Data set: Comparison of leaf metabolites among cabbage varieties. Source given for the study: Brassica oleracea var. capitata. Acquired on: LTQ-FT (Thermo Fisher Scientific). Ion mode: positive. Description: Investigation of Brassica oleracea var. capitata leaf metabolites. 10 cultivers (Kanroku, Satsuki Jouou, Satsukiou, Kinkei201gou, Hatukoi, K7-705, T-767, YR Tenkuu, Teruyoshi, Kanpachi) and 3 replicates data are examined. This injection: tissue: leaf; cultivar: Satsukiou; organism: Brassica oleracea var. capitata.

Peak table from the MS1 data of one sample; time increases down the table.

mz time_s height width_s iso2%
236.184 2094 1.0e5 8 -
318.300 2101 2.6e5 9 -
380.032 2104 1.8e5 23 15
235.180 2106 4.5e5 63 -
379.038 2127 8.5e4 96 -
380.032 2131 1.8e5 10 -
378.035 2133 6.1e5 823 -
235.180 2133 4.4e5 14 -
235.180 2141 4.5e5 27 -
677.374 2156 1.2e5 12 -
694.400 2156 1.0e5 10 -
236.184 2158 9.9e4 16 -
380.032 2164 1.8e5 39 15
469.353 2170 6.1e4 88 -
380.032 2182 1.7e5 27 -
236.184 2182 1.0e5 43 -
249.206 2182 6.2e4 11 -
379.038 2183 8.4e4 34 -
266.232 2187 2.3e5 20 -
404.206 2187 1.8e5 12 -
387.180 2189 1.5e5 10 -
249.206 2189 8.0e4 11 -
762.211 2189 6.2e4 12 72
504.259 2190 7.4e4 13 -
126.542 2198 1.9e5 13 -
126.543 2198 1.8e5 10 -
253.078 2198 7.5e4 13 -
253.085 2200 7.3e6 8 1
505.164 2200 1.5e6 10 6
253.081 2200 1.2e6 13 3
126.543 2200 2.0e5 13 -
126.542 2200 2.0e5 15 -
254.085 2200 1.8e5 13 -
126.544 2200 8.4e4 12 -
505.171 2201 9.9e4 8 -
861.359 2201 6.8e4 13 -
126.544 2203 7.3e4 10 -
726.360 2205 1.3e5 234 -
235.180 2213 4.1e5 15 -
518.324 2216 9.1e4 10 -
235.180 2225 4.4e5 19 -
380.032 2225 1.8e5 37 -
379.038 2225 8.7e4 40 -
236.184 2233 1.1e5 53 -
378.035 2239 6.0e5 16 -
235.180 2239 4.7e5 7 -
235.180 2244 4.8e5 20 -
518.324 2251 8.4e4 11 -
469.353 2253 6.5e4 76 -
236.184 2257 1.1e5 19 -
378.035 2264 6.2e5 15 -
235.180 2266 4.7e5 11 -
1118.723 2274 2.2e5 914 -
235.180 2280 4.8e5 12 -
380.032 2283 1.9e5 19 -
469.353 2285 6.7e4 96 -
378.035 2293 6.0e5 33 -
380.032 2293 1.9e5 52 14
235.180 2324 4.7e5 50 -
378.035 2326 6.1e5 25 -
235.180 2343 4.6e5 11 -
380.032 2347 1.9e5 17 -
236.184 2355 1.1e5 33 -
378.035 2370 6.6e5 39 -
236.184 2374 9.9e4 10 -
380.032 2376 1.9e5 23 16
235.180 2380 5.0e5 49 -
378.035 2388 5.9e5 10 -
378.035 2396 6.2e5 10 -
540.612 2396 1.1e5 888 -
380.032 2402 1.9e5 37 -
236.184 2402 1.0e5 8 -
378.035 2413 6.5e5 34 -
376.042 2413 6.7e4 78 -
235.180 2415 5.0e5 43 -
380.032 2428 1.7e5 7 -
432.238 2429 4.6e5 11 -
415.211 2429 2.6e5 11 -
532.290 2429 1.3e5 17 -
790.242 2429 1.1e5 13 98
846.443 2429 9.8e4 8 -
1023.485 2429 6.8e4 11 -
236.184 2432 1.1e5 6 -
380.032 2436 1.7e5 10 16
378.035 2439 6.1e5 7 -
379.038 2445 8.8e4 20 -
236.184 2449 1.0e5 14 -
378.035 2450 6.5e5 49 -
377.041 2450 1.2e5 951 -
235.180 2454 5.1e5 21 -
540.946 2454 9.5e4 491 -
376.042 2454 7.4e4 78 -
380.032 2456 2.0e5 20 -
236.184 2463 1.2e5 76 -
380.032 2464 1.9e5 10 -
235.180 2476 5.2e5 30 -
379.038 2476 9.5e4 12 -
454.292 2476 8.8e4 12 -
380.032 2485 1.9e5 16 -
779.542 2490 1.5e5 152 -
379.038 2490 8.8e4 19 -
724.492 2494 7.6e4 477 -
236.184 2496 1.2e5 24 -
378.035 2497 6.2e5 10 -
778.539 2501 3.1e5 156 -
377.041 2503 1.2e5 43 -
379.038 2508 9.8e4 16 -
235.180 2509 5.4e5 23 -
496.340 2509 1.2e5 14 -
378.035 2515 6.3e5 7 -
708.468 2515 7.7e4 438 -
380.032 2520 1.9e5 12 -
377.041 2520 1.3e5 11 -
235.180 2530 5.3e5 12 -
377.041 2534 1.2e5 25 -
378.035 2547 6.8e5 36 -
236.184 2547 1.2e5 38 -
235.180 2552 5.4e5 34 -
377.041 2554 1.2e5 24 -
378.035 2561 6.9e5 16 -
380.032 2561 2.0e5 41 -
707.464 2563 1.9e5 522 -
833.518 2565 6.7e4 371 -
235.180 2572 5.1e5 7 -
377.041 2581 1.3e5 15 -
378.035 2583 6.4e5 18 -
686.484 2583 7.3e4 524 -
378.035 2590 6.4e5 7 30
709.481 2590 1.6e5 580 -
236.184 2590 1.2e5 22 -
235.180 2596 5.4e5 41 -
236.184 2605 1.3e5 7 -
379.038 2605 9.7e4 21 -
380.032 2609 1.9e5 9 14
378.035 2613 6.7e5 21 -
378.035 2618 7.1e5 19 -
235.180 2618 5.9e5 15 1
380.032 2618 2.1e5 13 -
377.042 2622 1.1e5 9 8
377.041 2632 1.3e5 90 -
378.035 2639 6.8e5 8 29
235.180 2641 5.7e5 13 -
710.484 2641 6.1e4 522 -
711.496 2652 1.0e5 528 -
954.616 2658 2.3e5 60 17
236.184 2658 1.1e5 11 -
775.536 2658 7.1e4 71 -
613.483 2660 2.3e5 73 -
614.486 2665 6.6e4 71 -
378.035 2671 7.0e5 33 29
236.184 2671 1.3e5 62 -
380.032 2684 2.0e5 17 -
235.180 2686 5.8e5 32 -
235.178 2686 1.3e5 78 -
378.035 2690 7.2e5 19 -
235.180 2695 5.4e5 8 -
685.480 2697 2.0e5 554 -
378.035 2699 6.3e5 8 -
377.041 2707 1.3e5 97 -
378.035 2709 6.7e5 18 -
380.032 2709 2.0e5 18 -
716.568 2709 1.1e5 73 -
235.180 2711 5.7e5 41 -
378.035 2724 6.7e5 12 -
236.184 2728 1.2e5 25 -
378.035 2736 6.9e5 8 -
378.035 2746 6.6e5 10 -
235.180 2748 5.5e5 28 2
380.032 2748 2.1e5 47 -
378.035 2760 6.6e5 16 -
235.180 2772 5.6e5 39 -
378.035 2774 6.8e5 18 -
377.041 2778 1.3e5 24 -
378.035 2786 7.0e5 16 -
236.184 2788 1.1e5 12 -
380.032 2789 2.1e5 43 -
378.035 2803 7.0e5 8 -
235.180 2815 5.8e5 18 2
378.035 2823 7.1e5 10 -
726.507 2829 7.5e4 606 -
378.035 2830 6.7e5 8 -
377.041 2830 1.3e5 66 -
235.180 2834 5.7e5 19 -
378.035 2845 7.3e5 15 -
380.032 2847 2.1e5 36 -
236.184 2847 1.3e5 34 -
380.032 2864 2.1e5 21 3
235.180 2868 5.8e5 28 -
380.032 2874 2.1e5 13 -
236.184 2876 1.2e5 9 -
702.507 2879 6.7e4 527 -
377.041 2890 1.4e5 24 -
236.184 2892 1.2e5 15 -
716.568 2894 3.2e5 56 10
378.035 2902 7.2e5 21 -
235.180 2904 5.9e5 31 -
378.035 2913 7.0e5 18 -
236.184 2913 1.4e5 48 -
377.041 2913 1.3e5 35 -
235.180 2925 5.9e5 13 -
235.180 2931 5.9e5 11 -
377.041 2931 1.4e5 9 -
378.035 2938 7.2e5 25 -
236.184 2938 1.2e5 9 -
380.032 2945 2.2e5 69 -
235.180 2947 6.2e5 22 -
378.035 2956 7.3e5 13 -
378.035 2967 7.7e5 25 -
235.180 2967 6.0e5 9 -
235.180 2979 6.2e5 13 -
585.451 2979 3.5e5 30 -
764.531 2979 3.3e5 36 -
380.032 2979 2.3e5 32 -
377.041 2979 1.5e5 57 -
747.505 2981 1.3e5 32 17
235.180 2988 6.4e5 11 -
380.032 2988 2.4e5 11 -
769.487 2988 6.3e4 39 -
378.035 2994 8.0e5 21 -
235.180 2995 6.2e5 14 -
376.042 3001 8.7e4 502 -
236.184 3008 1.4e5 34 -
628.195 3008 6.2e4 387 -
236.184 3015 1.3e5 9 -
235.180 3022 5.7e5 14 -
732.562 3024 7.2e5 29 7
732.530 3026 8.6e4 27 -
378.035 3029 7.9e5 29 -
380.032 3029 2.4e5 52 -
780.555 3029 1.2e5 87 -
377.041 3035 1.5e5 48 -
236.184 3052 1.4e5 26 -
378.035 3057 7.9e5 12 -
235.180 3057 6.2e5 10 -
378.035 3066 8.4e5 10 -
377.041 3068 1.6e5 35 -
235.180 3070 6.4e5 12 -
235.180 3082 6.8e5 18 -
732.562 3082 4.9e5 30 8
377.041 3082 1.6e5 16 -
236.184 3091 1.4e5 14 -
377.041 3094 1.7e5 14 -
378.035 3103 9.2e5 30 30
235.180 3105 7.2e5 28 -
378.035 3110 9.3e5 14 30
377.041 3110 1.8e5 12 -
391.284 3110 1.1e5 24 -
236.184 3115 1.5e5 86 -
236.184 3120 1.4e5 7 -
956.632 3122 6.5e4 25 -
378.035 3129 8.8e5 29 -
871.574 3129 8.0e4 187 -
235.180 3138 6.9e5 26 -
842.673 3138 2.3e5 71 -
1124.611 3138 6.6e4 281 -
380.032 3150 2.3e5 16 -
236.184 3151 1.4e5 40 -
607.292 3153 1.2e6 27 7
607.268 3154 1.3e5 24 -
377.041 3158 1.4e5 35 -
378.035 3164 7.3e5 16 -
235.180 3167 6.1e5 18 -
236.184 3175 1.3e5 7 -
1123.680 3177 8.8e5 439 -
1139.654 3177 1.7e5 500 -
379.038 3177 1.1e5 35 -
1125.687 3178 2.2e5 377 -
380.032 3185 2.1e5 10 -
1124.683 3191 5.8e5 439 -
727.364 3191 9.0e4 153 -
378.035 3196 6.7e5 16 -
726.360 3196 2.4e5 173 -
380.032 3196 2.0e5 18 -
377.041 3200 1.3e5 33 -
380.032 3213 2.0e5 8 -
1123.607 3213 1.0e5 295 -
378.035 3215 6.8e5 14 -
379.038 3220 9.1e4 8 -
235.180 3227 6.0e5 34 -
380.032 3233 2.0e5 36 -
236.184 3240 1.1e5 9 -
766.548 3256 8.6e4 30 18
380.032 3258 1.9e5 14 -
235.180 3259 6.1e5 24 2
378.035 3273 6.1e5 26 -
378.035 3294 5.8e5 7 -
235.180 3294 5.8e5 19 -
376.034 3303 2.6e5 16 -
609.280 3305 2.8e6 19 6
376.038 3305 1.9e6 10 84
235.180 3305 8.9e5 7 -
540.612 3305 7.2e5 13 -
380.032 3305 5.2e5 7 15
1101.699 3305 4.7e5 31 24
308.000 3305 2.7e5 8 -
236.184 3305 1.9e5 15 -
625.276 3305 9.9e4 22 -
304.641 3305 9.5e4 16 -
1360.762 3305 7.2e4 13 -
376.043 3306 1.8e5 13 37
609.238 3306 8.2e4 13 -
188.019 3306 7.1e4 13 -
309.997 3308 3.5e5 8 -
810.436 3308 7.2e4 18 -
810.416 3309 1.0e6 21 -
810.900 3309 1.8e5 30 -
810.374 3309 1.7e5 33 -
1361.263 3309 1.1e5 13 -
818.414 3309 1.0e5 33 -
610.260 3311 8.2e4 24 -
609.269 3312 1.3e5 17 -
309.004 3312 1.1e5 25 -
811.400 3312 7.6e4 22 -
235.180 3319 4.1e5 6 -
376.038 3326 1.5e5 18 -
265.954 3326 7.9e4 17 -
235.180 3328 3.1e5 8 -
311.995 3328 2.0e5 25 8
308.001 3331 8.7e5 28 -
304.642 3331 7.4e4 9 -
265.954 3342 7.2e4 14 -
235.180 3345 3.2e5 6 -
235.179 3345 8.0e4 12 -
308.000 3346 8.3e5 18 -
311.995 3346 2.2e5 12 -
307.998 3346 1.5e5 12 -
810.875 3346 1.4e5 20 -
609.269 3346 1.3e5 17 -
378.035 3346 1.2e5 20 -
267.951 3346 7.4e4 40 -
265.954 3351 8.7e4 17 -
235.180 3357 2.5e5 8 -
311.995 3365 1.8e5 12 9
304.641 3365 8.0e4 15 -
308.001 3366 9.4e5 18 -
235.180 3366 3.6e5 9 -
376.038 3366 1.5e5 31 85
311.001 3366 1.3e5 14 -
265.954 3366 8.2e4 28 -
236.184 3366 7.5e4 28 -
609.238 3368 7.6e4 29 -
308.004 3372 8.2e4 23 -
376.038 3381 1.7e5 20 -
309.005 3381 1.4e5 6 -
311.001 3381 1.3e5 18 -
267.951 3381 9.2e4 15 -
304.642 3381 8.3e4 8 -
810.339 3383 6.1e4 9 -
309.004 3384 1.1e5 6 -
235.180 3389 2.2e5 8 -
308.001 3392 9.1e5 25 -
609.269 3394 1.3e5 22 -
376.039 3394 1.2e5 6 -
311.001 3398 1.2e5 14 -
236.184 3398 6.8e4 14 -
376.038 3413 1.1e5 16 -
